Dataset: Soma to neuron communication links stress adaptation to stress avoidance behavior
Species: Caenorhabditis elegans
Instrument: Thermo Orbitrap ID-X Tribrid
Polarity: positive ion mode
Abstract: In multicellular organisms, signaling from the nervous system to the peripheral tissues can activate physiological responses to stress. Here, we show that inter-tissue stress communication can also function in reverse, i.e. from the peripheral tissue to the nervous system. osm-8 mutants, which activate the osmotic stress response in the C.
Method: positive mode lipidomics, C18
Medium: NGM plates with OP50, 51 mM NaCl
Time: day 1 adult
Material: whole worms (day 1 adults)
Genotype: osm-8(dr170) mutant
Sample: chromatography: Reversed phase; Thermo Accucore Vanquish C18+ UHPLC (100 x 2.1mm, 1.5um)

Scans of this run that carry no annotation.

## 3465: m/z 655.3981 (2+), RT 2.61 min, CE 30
Mass:
157.413 164.787 166.159 184.073 184.170 184.776 202.107 216.124 332.979 334.728 346.147 356.702 360.164 375.769 406.750 462.160 476.317 548.336 605.353 629.331 655.399 1012.596
I(rel):
9 7 9 42 29 7 20 54 7 13 12 8 8 16 11 7 14 25 19 8 100 12

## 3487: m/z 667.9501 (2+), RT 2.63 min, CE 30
Mass:
166.159 184.073 184.169 202.107 284.183 285.180 302.196 375.767 385.269 467.346 476.315 476.819 485.288 517.356 517.857 567.366 585.369 617.912 618.407 667.950 750.523 768.458 850.540 868.558 869.555 1051.644 1151.730 1152.725
I(rel):
4 30 21 9 4 4 5 10 8 4 10 6 5 17 8 4 3 7 6 100 2 4 3 9 5 3 18 11

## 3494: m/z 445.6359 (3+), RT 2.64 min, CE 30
Mass:
144.240 159.116 184.171 202.108 234.178 284.186 284.684 334.728 335.229 385.271 412.274 445.636 485.286 576.370 585.370
I(rel):
18 19 25 34 37 19 45 83 57 18 22 100 25 27 55

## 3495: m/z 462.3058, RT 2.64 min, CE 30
Mass:
85.948 88.111 93.119 97.065 99.044 102.092 102.128 167.135 345.973
I(rel):
44 100 45 54 56 75 76 41 48

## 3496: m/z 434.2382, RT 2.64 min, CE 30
Mass:
63.981 74.097 88.112 115.148 145.961
I(rel):
32 34 100 39 36

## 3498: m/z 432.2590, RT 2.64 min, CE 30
Mass:
88.112 97.064 99.044 111.117 119.086 135.080 292.753 381.068
I(rel):
100 34 37 49 69 58 32 32

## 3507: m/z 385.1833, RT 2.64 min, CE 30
Mass:
97.064 181.084 340.874 378.881
I(rel):
100 64 66 58

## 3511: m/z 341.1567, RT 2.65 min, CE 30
Mass:
104.993 123.116 131.990 341.154
I(rel):
58 67 59 100

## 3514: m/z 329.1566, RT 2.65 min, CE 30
Mass:
93.118 97.064 187.112 242.046 255.122 329.155
I(rel):
28 27 100 32 29 38

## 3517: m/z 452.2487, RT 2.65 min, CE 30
Mass:
80.468 99.044 132.516
I(rel):
83 100 87

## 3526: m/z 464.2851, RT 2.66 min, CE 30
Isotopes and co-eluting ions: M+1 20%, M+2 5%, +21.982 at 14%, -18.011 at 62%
Mass:
78.922 97.065 118.120 339.064 343.768
I(rel):
79 100 73 70 61

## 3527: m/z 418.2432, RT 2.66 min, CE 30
Mass:
88.112 97.065 107.976 123.080 362.403
I(rel):
100 67 58 74 64

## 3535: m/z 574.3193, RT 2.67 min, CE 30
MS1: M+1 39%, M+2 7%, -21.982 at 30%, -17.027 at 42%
Mass:
74.518 92.854 111.128 119.085 148.638 203.580 210.972 240.340 258.565
I(rel):
6 7 7 100 7 8 8 7 7

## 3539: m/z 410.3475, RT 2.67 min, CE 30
Mass:
85.101 89.060 109.101 264.096 349.701
I(rel):
100 69 69 58 75

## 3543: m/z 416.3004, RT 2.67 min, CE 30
Mass:
88.112 102.128 119.085 374.152
I(rel):
100 41 81 38

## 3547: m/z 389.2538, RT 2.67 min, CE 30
Mass:
88.112 102.091 123.079 123.117 216.122
I(rel):
90 74 58 100 73

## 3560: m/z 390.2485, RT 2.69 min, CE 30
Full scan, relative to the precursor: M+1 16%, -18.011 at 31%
Mass:
70.564 88.112 121.759 123.081 154.549 161.564 223.915 232.322 329.434 363.459
I(rel):
58 100 67 77 66 64 65 74 74 61

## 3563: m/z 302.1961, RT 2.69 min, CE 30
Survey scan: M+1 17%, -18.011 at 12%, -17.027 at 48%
Mass:
56.110
I(rel):
100

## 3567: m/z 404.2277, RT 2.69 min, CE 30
Mass:
88.112 97.064 99.045 102.127 123.080 250.189
I(rel):
100 48 32 41 33 37

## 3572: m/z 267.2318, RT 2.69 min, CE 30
Mass:
68.884 77.882 121.101 123.080 181.133 209.077 249.269 267.235
I(rel):
60 56 73 64 53 74 58 100

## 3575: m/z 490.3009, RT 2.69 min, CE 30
Mass:
59.060 88.112 177.199 344.145
I(rel):
25 100 20 20

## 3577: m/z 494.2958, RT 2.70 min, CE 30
Mass:
70.932 88.113 163.086 315.757
I(rel):
58 100 54 62

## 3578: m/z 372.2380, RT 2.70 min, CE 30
Mass:
88.112 102.889 244.003 316.364
I(rel):
100 44 32 42

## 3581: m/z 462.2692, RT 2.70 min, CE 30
Mass:
88.112 97.064 99.044 100.940 102.995 211.223 267.935 274.176 440.762
I(rel):
100 75 64 40 40 36 37 40 39

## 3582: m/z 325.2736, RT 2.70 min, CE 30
Mass:
81.070 95.086 121.101 123.081 147.069 149.132 247.799 325.276
I(rel):
49 70 100 87 53 48 49 68

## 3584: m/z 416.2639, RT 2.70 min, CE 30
Mass:
59.060 88.112 119.086 120.088 124.942 355.032
I(rel):
44 100 99 43 40 47

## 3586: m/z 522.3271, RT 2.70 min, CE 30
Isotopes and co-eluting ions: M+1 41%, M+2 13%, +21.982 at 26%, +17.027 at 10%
Mass:
72.927 88.112 462.352 486.107
I(rel):
100 91 81 98

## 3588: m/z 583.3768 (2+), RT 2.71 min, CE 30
Mass:
123.117 128.107 166.159 202.107 216.123 217.126 284.185 285.182 298.201 334.727 375.766 376.268 385.270 391.743 432.782 476.317 476.818 485.285 499.300 567.363 583.377 585.373 699.404 768.462 868.552 869.554 982.583 983.585
I(rel):
27 4 7 18 59 4 12 7 8 13 20 6 6 5 9 28 14 13 6 7 100 10 4 7 17 7 25 11

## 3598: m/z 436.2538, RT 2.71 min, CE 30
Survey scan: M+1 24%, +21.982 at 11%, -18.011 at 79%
Mass:
50.614 55.624 58.829 62.742 65.871 73.017 99.044 110.785 112.705 172.702
I(rel):
52 52 48 44 52 56 100 46 50 52

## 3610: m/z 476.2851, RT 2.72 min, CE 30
Mass:
75.095 88.112 108.033 113.059 114.081 243.811
I(rel):
100 88 74 100 74 85

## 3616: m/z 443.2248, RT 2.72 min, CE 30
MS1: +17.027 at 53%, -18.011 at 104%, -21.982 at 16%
Mass:
81.955 227.273 230.073 273.231
I(rel):
100 94 100 90

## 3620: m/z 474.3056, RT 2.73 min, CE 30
Mass:
88.112 103.899 136.149 195.100 270.113
I(rel):
100 52 45 44 43

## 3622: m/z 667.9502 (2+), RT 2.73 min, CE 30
Mass:
166.159 184.073 184.169 202.107 284.185 285.182 302.196 334.728 375.766 385.270 467.352 476.316 476.819 485.284 517.356 517.858 567.365 585.375 617.906 618.407 667.950 768.463 850.542 868.552 869.553 1051.643 1151.731 1152.735
I(rel):
5 19 19 10 5 5 5 3 8 10 4 14 5 5 22 12 3 3 9 6 100 5 3 12 5 3 19 11

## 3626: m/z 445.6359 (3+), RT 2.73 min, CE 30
Mass:
184.134 202.107 234.178 284.684 285.186 334.728 335.230 361.049 421.803 445.636 485.286 585.370 586.378
I(rel):
18 40 24 39 21 84 42 13 12 100 25 57 28

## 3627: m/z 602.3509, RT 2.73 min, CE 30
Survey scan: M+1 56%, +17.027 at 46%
Mass:
119.085 133.065 171.048 189.058 271.136 557.297
I(rel):
100 8 3 3 10 3

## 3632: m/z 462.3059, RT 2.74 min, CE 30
Mass:
70.096 88.112 97.064 121.101 123.081 381.396
I(rel):
36 100 58 38 42 40

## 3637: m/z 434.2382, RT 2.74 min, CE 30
Mass:
74.096 88.112 95.049 97.065 113.059 146.186 166.924 334.927 344.813 367.108
I(rel):
74 100 41 48 45 41 43 45 44 49

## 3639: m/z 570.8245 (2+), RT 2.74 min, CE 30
Mass:
123.117 133.086 176.091 177.113 202.108 215.114 216.122 256.154 326.673 346.149 356.705 371.229 391.746 463.763 464.269 570.824 744.200 810.675 843.450
I(rel):
37 34 8 14 16 15 100 13 9 16 21 10 17 65 27 47 11 9 20

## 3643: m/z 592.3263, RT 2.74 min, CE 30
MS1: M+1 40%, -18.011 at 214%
Mass:
81.106 119.085 133.065 184.073 279.121 528.352
I(rel):
4 86 14 100 13 4

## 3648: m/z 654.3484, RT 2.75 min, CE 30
Mass:
184.074 322.112 409.813 430.429
I(rel):
100 42 39 28

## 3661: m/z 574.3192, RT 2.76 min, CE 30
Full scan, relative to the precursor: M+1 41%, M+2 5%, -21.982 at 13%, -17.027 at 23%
Mass:
62.549 119.085 133.065 271.136
I(rel):
4 100 5 6

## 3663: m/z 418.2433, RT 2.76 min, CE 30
Mass:
66.989 74.096 88.112 97.065 329.818
I(rel):
33 49 100 42 40

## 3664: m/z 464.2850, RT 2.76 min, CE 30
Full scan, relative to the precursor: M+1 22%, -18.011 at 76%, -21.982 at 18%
Mass:
52.488 58.502 99.043 101.770 122.474 159.296 210.459 241.014 341.425
I(rel):
94 78 100 86 81 81 80 87 88

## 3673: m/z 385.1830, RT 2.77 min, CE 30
Mass:
97.065 109.101 238.048 256.798 316.771
I(rel):
100 71 52 57 56

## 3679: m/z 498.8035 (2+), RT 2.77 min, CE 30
Mass:
117.378 118.588 123.043 123.117 216.123 284.185 284.683 391.742 424.584 485.287 498.801 510.622 622.469 661.374 699.407
I(rel):
13 12 16 37 100 20 32 74 13 14 29 15 14 15 25

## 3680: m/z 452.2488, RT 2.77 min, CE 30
Mass:
85.086 164.053 228.870 239.148
I(rel):
76 78 79 100

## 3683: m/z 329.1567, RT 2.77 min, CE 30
Mass:
88.112 138.065 171.098 187.220 187.933 251.234 287.155 329.158
I(rel):
56 55 53 48 51 51 55 100

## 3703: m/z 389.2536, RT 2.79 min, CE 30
Mass:
56.021 59.060 70.082 73.885 88.112 102.091 109.101 123.116 124.081 143.093 154.819 193.138 202.108
I(rel):
35 56 41 41 56 88 41 100 43 68 39 72 88

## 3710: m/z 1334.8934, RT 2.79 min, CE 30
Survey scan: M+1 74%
Mass:
166.160 184.170 237.795 285.181 385.269 467.345 668.452 798.291 951.617 1033.710 1314.315 1334.893
I(rel):
11 24 6 11 19 17 17 6 8 15 8 100

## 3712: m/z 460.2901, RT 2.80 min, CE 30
Mass:
88.112 119.085 123.080 162.000
I(rel):
43 100 28 22

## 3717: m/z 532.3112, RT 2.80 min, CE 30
Mass:
88.112 160.984 174.983 190.854 308.288 482.934
I(rel):
100 63 63 84 60 60
